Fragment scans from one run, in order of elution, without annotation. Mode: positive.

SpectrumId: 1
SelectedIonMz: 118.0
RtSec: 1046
productMz: [58.0,59.0,59.9,91.0,98.9,118.0]
y: [100,46,12,7,7,57]

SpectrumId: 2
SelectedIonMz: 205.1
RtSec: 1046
productMz: [91.0,115.0,145.0,205.1]
y: [67,100,28,67]

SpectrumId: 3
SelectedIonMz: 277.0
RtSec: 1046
productMz: [55.0,69.0,77.0,81.0,81.0,88.0,209.0,228.0,277.0]
y: [13,36,15,8,23,32,12,26,100]

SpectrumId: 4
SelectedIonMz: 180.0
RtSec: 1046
productMz: [77.0]
y: [100]

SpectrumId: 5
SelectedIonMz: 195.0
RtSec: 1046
productMz: [51.0,65.0,77.0,93.0,93.0,95.0,121.0,139.0,149.0,167.0,195.0]
y: [27,35,90,49,26,100,56,19,13,70,8]

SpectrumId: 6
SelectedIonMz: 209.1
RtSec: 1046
productMz: [72.0,77.0,81.0]
y: [45,100,16]

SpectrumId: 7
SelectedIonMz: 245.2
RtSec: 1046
productMz: [117.0]
y: [100]

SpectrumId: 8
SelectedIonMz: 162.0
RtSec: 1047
productMz: [146.0]
y: [100]

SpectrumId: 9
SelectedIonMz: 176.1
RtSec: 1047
productMz: [131.0]
y: [100]

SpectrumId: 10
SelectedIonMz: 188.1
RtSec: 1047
productMz: [55.0,66.0,67.0,92.0,93.0,106.0,188.0]
y: [15,7,25,16,63,17,100]

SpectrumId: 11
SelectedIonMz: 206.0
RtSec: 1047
productMz: [118.9]
y: [100]

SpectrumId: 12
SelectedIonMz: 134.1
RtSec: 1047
productMz: [64.9,77.0]
y: [100,26]

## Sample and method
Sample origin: Homo sapiens
Mass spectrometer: ABI Sciex 5600 TripleTOF
Preparation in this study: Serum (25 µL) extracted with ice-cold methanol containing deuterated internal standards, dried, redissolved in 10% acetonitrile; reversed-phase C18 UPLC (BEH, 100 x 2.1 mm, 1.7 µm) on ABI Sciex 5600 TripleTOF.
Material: serum
Time: 4 weeks on diet
Treatment: standardized isocaloric diet
Method: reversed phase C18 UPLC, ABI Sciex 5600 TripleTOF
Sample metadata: diluted factor: 2.5
Title: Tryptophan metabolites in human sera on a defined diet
